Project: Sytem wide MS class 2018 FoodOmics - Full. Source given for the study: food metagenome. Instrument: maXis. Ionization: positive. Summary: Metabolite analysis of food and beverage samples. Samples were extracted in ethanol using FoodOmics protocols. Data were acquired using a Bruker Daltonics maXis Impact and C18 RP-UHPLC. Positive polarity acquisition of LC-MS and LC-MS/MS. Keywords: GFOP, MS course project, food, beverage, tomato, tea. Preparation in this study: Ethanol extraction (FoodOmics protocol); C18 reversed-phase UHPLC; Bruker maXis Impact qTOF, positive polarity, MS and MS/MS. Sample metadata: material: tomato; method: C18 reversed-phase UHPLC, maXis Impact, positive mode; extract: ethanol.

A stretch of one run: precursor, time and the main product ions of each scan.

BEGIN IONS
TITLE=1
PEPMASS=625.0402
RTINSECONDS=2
393.9717 3
455.9875 2
475.9951 3
477.9903 4
540.0068 11
558.0176 4
622.0290 100
623.0318 19
END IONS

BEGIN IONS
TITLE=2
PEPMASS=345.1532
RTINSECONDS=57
183.1008 100
184.1059 13
200.0769 4
217.0773 4
345.1554 30
END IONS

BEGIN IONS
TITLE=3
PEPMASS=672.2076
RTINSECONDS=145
206.0495 2
222.0464 3
224.0616 5
240.0549 6
250.0386 22
251.0434 2
268.0504 60
269.0540 8
286.0606 96
287.0650 12
288.0634 2
381.1132 2
399.1235 5
443.1137 21
444.1166 7
461.1234 100
462.1289 26
463.1304 3
END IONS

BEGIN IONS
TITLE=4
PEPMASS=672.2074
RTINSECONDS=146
222.0445 4
224.0627 5
240.0551 12
242.0704 2
250.0390 21
251.0435 3
258.0663 2
268.0501 69
269.0528 11
286.0606 100
287.0641 9
288.0625 3
399.1208 4
443.1127 23
444.1168 4
461.1235 87
462.1270 23
463.1259 4
END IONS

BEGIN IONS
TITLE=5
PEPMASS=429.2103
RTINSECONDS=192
249.1420 2
411.1996 15
412.2051 4
427.1568 10
429.2110 100
END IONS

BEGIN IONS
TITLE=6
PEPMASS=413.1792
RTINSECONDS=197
411.1674 7
413.1793 100
END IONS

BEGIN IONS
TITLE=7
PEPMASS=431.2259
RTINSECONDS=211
249.1452 5
267.1574 5
429.2089 100
431.2241 36
END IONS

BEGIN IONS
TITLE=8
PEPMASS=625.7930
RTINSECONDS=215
331.9564 4
393.9697 3
455.9893 3
477.9900 5
478.9979 4
535.7610 11
536.2634 8
536.7674 3
540.0045 10
541.0083 8
558.0159 4
592.3818 9
616.7869 23
617.2902 14
617.7894 7
622.0288 52
623.0312 100
624.0341 17
END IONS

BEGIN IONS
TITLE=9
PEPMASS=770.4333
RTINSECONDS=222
128.0710 2
253.1972 2
303.0544 3
430.3323 6
431.3413 3
589.3613 2
590.3671 7
591.3759 6
592.3844 13
593.3784 3
752.4230 49
753.4182 28
754.4375 100
755.4389 38
756.4436 8
770.4351 4
END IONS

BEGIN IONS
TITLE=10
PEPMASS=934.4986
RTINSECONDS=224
303.0497 32
334.0628 6
476.0762 6
592.3829 16
593.3928 6
616.7770 11
617.2911 6
617.8013 6
633.1457 25
649.1053 13
754.4367 8
916.4894 100
917.4943 43
918.4874 10
END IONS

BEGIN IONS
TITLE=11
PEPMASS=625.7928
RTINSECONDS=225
85.0291 8
127.0386 6
145.0501 13
163.0607 6
535.7618 45
536.2618 32
536.7654 9
540.0086 11
541.0084 7
592.3847 42
593.3859 17
616.7877 66
617.2892 52
617.7888 15
618.2938 6
622.0279 55
623.0324 100
624.0350 14
END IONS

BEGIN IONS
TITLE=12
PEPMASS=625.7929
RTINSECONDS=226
145.0501 6
393.9779 4
455.9865 3
477.9937 5
478.9899 4
535.7602 10
536.2626 10
540.0074 15
541.0108 9
558.0162 5
592.3847 10
593.3879 4
616.7887 17
617.2889 16
617.7927 5
622.0286 58
623.0317 100
624.0315 15
END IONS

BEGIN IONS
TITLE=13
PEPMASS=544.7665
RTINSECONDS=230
85.0304 3
97.0294 6
115.0374 3
127.0405 5
128.0707 14
133.0493 4
145.0504 13
161.1372 3
163.0603 6
255.2130 2
267.1607 3
430.3322 46
431.3340 11
535.7615 100
536.2639 65
536.7647 26
537.2657 5
END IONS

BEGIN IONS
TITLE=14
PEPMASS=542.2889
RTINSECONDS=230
97.0315 3
115.0400 4
127.0394 4
128.0733 9
133.0480 2
145.0499 10
216.1284 2
267.1579 7
268.1640 3
430.3318 38
431.3364 11
469.7414 4
535.6910 2
535.7606 100
536.2633 37
536.7641 5
537.2635 3
539.2267 3
END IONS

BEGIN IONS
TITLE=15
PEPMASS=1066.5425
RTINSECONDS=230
592.3890 4
593.3992 6
1048.5348 100
1049.5365 57
1050.5469 25
1051.5352 7
END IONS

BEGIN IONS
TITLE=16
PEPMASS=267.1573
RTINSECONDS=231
124.0900 3
125.0720 2
142.0995 3
169.0762 2
206.0847 2
234.0766 2
249.1027 9
249.1483 10
250.1895 2
267.1575 100
END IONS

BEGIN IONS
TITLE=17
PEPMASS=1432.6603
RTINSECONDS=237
472.3422 3
1030.5212 2
1031.5259 2
1048.5245 3
1090.5366 2
1108.5549 3
1372.6293 11
1373.6282 3
1374.6398 3
1375.6533 2
1432.6587 100
END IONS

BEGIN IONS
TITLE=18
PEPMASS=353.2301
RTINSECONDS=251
335.2179 27
336.2252 4
351.1766 6
351.2174 6
353.2307 100
END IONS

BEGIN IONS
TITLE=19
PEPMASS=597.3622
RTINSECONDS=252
127.0397 6
145.0479 6
255.2081 5
367.2146 6
369.2326 5
399.1603 9
416.3484 7
535.7557 9
573.7618 5
576.3910 24
577.3869 15
578.4041 14
579.4064 11
595.2988 6
595.3454 54
597.3605 100
END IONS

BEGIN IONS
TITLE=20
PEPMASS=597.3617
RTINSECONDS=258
251.1614 7
311.0864 6
366.1317 4
367.2109 4
576.3890 4
577.3364 5
579.3590 7
594.3403 6
595.3425 55
597.3613 100
END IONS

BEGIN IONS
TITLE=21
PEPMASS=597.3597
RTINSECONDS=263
255.2110 7
435.2766 6
576.3873 20
577.3327 5
577.3935 6
578.4000 4
579.3435 5
594.3386 5
594.4085 8
595.2374 3
595.3461 76
597.3615 100
END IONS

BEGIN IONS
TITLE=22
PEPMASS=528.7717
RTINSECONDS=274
109.1007 6
133.1001 5
145.0515 10
161.1350 6
255.2098 7
416.3524 20
417.3556 6
457.2041 13
457.7045 8
463.2580 5
519.7658 11
520.2678 10
520.7698 5
527.2498 8
528.7721 100
END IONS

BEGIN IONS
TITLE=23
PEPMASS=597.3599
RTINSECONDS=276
147.0461 4
163.0379 5
271.0616 9
538.3075 4
577.3499 5
578.3387 4
579.3505 7
581.3539 6
594.3282 9
595.3441 100
597.3608 99
END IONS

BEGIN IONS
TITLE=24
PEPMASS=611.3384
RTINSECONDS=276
553.2974 5
593.3304 5
595.3566 5
608.3066 5
608.3533 9
608.4163 26
609.3278 46
609.4299 16
611.3376 100
END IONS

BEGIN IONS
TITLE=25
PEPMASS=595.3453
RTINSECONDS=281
534.2498 4
575.3134 3
577.3290 3
579.3465 5
592.3226 5
593.3298 44
595.3442 100
END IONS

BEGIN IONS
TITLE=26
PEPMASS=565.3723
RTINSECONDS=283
99.0489 3
184.0743 5
297.1678 3
361.2425 4
363.2558 3
563.3545 67
565.3710 100
END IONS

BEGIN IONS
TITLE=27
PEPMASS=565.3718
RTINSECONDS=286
184.0723 6
361.2348 5
562.3417 5
563.3545 59
565.3707 100
END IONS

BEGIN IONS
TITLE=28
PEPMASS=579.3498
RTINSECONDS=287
136.0626 9
151.1149 4
155.1087 6
157.1247 4
248.1107 4
279.2339 4
379.2050 4
561.3315 5
576.3868 6
577.3350 25
579.3508 100
END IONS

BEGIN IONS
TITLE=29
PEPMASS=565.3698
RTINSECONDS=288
223.1686 3
377.2295 3
562.3407 4
563.3555 62
565.3720 100
END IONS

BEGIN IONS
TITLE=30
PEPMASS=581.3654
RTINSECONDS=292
248.1125 4
349.1723 2
351.2198 4
379.2218 2
395.2047 2
397.2177 2
561.3403 6
563.3600 4
578.3367 8
579.3503 100
581.3656 78
END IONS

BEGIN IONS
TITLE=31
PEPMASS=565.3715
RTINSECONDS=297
351.2112 1
381.2281 1
545.3389 1
546.2524 1
547.3666 1
562.3412 3
563.3566 43
565.3706 100
END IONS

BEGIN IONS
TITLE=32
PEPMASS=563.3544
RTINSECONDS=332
353.2326 3
387.2067 3
421.2509 3
505.3097 3
545.3458 5
547.3643 4
560.3267 5
561.3433 53
563.3553 100
END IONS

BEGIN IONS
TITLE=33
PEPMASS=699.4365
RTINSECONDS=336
335.2198 7
351.1874 11
353.2289 41
354.2340 10
367.1759 6
369.1955 100
370.1956 17
371.2011 8
373.2032 6
375.2163 10
387.2087 51
388.2110 12
696.4447 9
697.3907 5
699.4316 6
END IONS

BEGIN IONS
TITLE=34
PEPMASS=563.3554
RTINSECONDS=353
560.3229 6
561.3372 89
563.3553 100
END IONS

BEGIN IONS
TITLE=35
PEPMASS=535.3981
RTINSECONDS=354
104.1086 10
184.0736 35
258.1155 5
518.3314 4
532.3716 13
533.3024 4
533.3811 29
535.3986 100
END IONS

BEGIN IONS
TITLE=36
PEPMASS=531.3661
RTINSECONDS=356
184.0747 19
367.1807 5
528.3322 4
529.3513 42
531.3649 100
END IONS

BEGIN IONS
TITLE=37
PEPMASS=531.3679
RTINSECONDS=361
104.1076 12
184.0723 31
247.0850 6
345.2466 5
529.3493 62
531.3680 100
END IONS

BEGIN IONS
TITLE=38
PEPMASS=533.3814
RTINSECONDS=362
104.1079 7
184.0743 32
185.0781 2
351.1835 2
530.3631 3
531.3641 62
533.3816 100
END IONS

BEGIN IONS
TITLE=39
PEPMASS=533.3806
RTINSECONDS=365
184.0741 7
530.3531 4
531.2850 2
531.3657 81
533.3818 100
END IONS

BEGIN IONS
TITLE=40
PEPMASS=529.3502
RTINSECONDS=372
277.2169 6
367.2580 9
526.2968 5
527.3295 13
529.3511 100
END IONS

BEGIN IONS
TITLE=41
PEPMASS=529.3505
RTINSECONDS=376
329.1693 5
341.1649 7
527.3303 12
529.3496 100
END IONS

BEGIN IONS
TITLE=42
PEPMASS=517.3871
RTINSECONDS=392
104.1072 6
125.0007 4
184.0741 42
337.2787 5
514.3551 4
515.2608 16
515.3647 21
517.3870 100
END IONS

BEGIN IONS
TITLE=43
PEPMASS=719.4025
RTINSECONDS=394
209.1157 15
317.2151 4
335.2202 100
336.2248 16
371.1961 96
372.2014 21
373.1961 22
END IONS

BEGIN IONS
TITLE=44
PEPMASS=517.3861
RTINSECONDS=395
125.0001 1
184.0755 6
245.0622 3
331.2621 2
457.2336 1
514.3590 2
515.3730 13
517.3878 100
END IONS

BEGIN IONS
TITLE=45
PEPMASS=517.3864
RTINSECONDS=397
245.0652 9
514.3541 5
515.2701 4
515.3723 36
517.3853 100
END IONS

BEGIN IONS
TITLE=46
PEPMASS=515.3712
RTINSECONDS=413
104.1083 3
146.9824 3
184.0738 17
261.2281 2
313.2745 5
459.2457 4
513.3549 17
515.3716 100
END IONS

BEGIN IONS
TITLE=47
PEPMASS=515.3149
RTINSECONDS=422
86.0982 4
104.1077 22
105.1116 3
109.1019 2
146.9830 20
164.9909 2
313.2743 20
314.2698 4
415.2202 3
459.2483 100
460.2506 19
461.2524 3
513.3554 25
END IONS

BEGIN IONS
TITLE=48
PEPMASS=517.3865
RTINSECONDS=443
184.0650 5
477.1956 7
497.3669 8
514.3624 5
515.3716 32
517.3867 100
END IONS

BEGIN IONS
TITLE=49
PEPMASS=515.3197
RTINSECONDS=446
497.3579 2
512.3865 7
513.3579 15
515.3184 100
END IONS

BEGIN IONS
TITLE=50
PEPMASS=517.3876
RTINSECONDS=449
514.3588 4
515.3688 17
517.3857 100
END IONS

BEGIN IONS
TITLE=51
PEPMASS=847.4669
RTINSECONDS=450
184.0737 1
227.1257 2
228.1294 1
245.1415 1
313.2855 2
484.3758 1
591.2248 10
592.2322 3
659.3613 1
660.3604 1
685.4251 2
845.4453 2
847.4647 100
END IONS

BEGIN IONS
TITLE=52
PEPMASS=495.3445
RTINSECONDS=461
184.0748 6
437.2025 4
495.3451 100
END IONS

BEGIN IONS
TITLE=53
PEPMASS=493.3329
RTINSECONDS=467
159.1184 4
491.3269 4
493.3304 100
END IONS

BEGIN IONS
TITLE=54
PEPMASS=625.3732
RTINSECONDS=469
393.9717 3
413.9785 2
415.9711 2
455.9890 3
475.9929 4
477.9898 5
540.0063 13
541.0085 2
558.0178 6
622.0290 100
623.0315 23
END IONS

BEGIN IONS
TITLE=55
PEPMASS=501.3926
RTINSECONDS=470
147.1197 3
498.3656 4
499.3237 4
499.3741 21
501.3920 100
END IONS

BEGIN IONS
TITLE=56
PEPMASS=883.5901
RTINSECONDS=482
365.1946 3
425.2159 100
426.2198 24
427.2200 5
481.3666 53
482.3683 17
483.3729 3
END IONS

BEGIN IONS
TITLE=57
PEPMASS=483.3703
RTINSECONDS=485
107.0878 4
125.0975 4
465.2426 4
480.3624 4
481.2651 4
481.3651 100
483.3748 13
END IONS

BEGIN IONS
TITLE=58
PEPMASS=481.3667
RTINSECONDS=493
479.3500 13
481.3659 100
END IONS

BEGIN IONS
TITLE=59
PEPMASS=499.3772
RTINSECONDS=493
441.2176 2
497.2790 4
497.3537 11
499.3761 100
END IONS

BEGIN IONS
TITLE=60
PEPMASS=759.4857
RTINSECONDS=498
125.0025 6
184.0738 66
185.0733 6
575.5032 6
757.4678 6
759.4857 100
END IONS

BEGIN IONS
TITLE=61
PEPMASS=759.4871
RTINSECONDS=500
164.0087 5
184.0741 94
575.5063 8
759.4869 100
END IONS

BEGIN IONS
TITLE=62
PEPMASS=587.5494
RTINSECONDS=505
489.3527 7
585.3794 6
585.4193 5
587.5483 100
END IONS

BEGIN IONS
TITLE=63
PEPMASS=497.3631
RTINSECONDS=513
495.3396 24
497.3594 100
END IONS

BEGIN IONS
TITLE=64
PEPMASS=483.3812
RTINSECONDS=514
481.3672 15
483.3821 100
END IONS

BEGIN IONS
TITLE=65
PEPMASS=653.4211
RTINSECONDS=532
375.2490 4
650.4211 8
650.4886 8
650.9277 4
651.4252 4
651.4966 17
653.4239 100
END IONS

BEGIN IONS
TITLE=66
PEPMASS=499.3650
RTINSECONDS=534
109.1025 5
119.0863 4
127.1112 4
135.1166 8
149.1344 7
153.1318 5
163.1493 7
177.1638 5
191.1790 8
425.3750 4
497.3602 10
499.3616 100
END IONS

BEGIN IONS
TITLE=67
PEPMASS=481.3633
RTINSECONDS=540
479.3544 10
481.3658 100
END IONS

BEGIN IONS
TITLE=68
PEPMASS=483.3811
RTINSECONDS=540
481.2622 5
481.3648 51
483.3813 100
END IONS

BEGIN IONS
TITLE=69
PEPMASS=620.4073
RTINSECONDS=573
289.9435 6
329.9556 6
331.9546 9
351.9619 8
353.9541 7
373.9662 5
393.9710 26
413.9778 15
415.9728 19
455.9861 20
457.9838 5
475.9946 22
477.9888 44
540.0062 100
541.0071 15
558.0172 40
559.0153 6
620.4068 7
END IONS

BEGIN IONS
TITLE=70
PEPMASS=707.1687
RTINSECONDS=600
671.4874 5
707.1684 100
END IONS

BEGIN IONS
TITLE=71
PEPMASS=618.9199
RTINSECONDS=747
90.9783 14
195.9727 11
287.9524 13
291.9509 10
331.9506 13
351.9554 14
368.9504 19
393.9742 16
413.9655 11
415.9740 11
455.9871 21
475.9942 28
477.9903 45
540.0030 100
541.0120 10
558.0079 19
615.5715 27
616.5887 21
END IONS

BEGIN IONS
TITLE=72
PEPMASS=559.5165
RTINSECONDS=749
158.9647 10
195.9726 15
226.9530 5
295.8951 7
559.5201 100
END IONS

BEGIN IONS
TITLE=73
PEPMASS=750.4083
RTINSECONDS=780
148.9984 7
226.9535 8
295.8938 5
317.8766 4
621.4980 5
709.3794 100
710.3853 55
711.3809 51
712.3903 16
747.4940 10
END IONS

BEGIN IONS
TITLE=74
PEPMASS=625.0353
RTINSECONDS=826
393.9715 3
475.9943 3
477.9907 4
540.0059 11
558.0163 4
622.0291 100
623.0323 18
END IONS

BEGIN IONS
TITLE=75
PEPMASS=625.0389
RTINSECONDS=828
393.9713 2
455.9879 2
475.9950 3
477.9901 4
540.0067 11
558.0174 4
622.0294 100
623.0323 17
END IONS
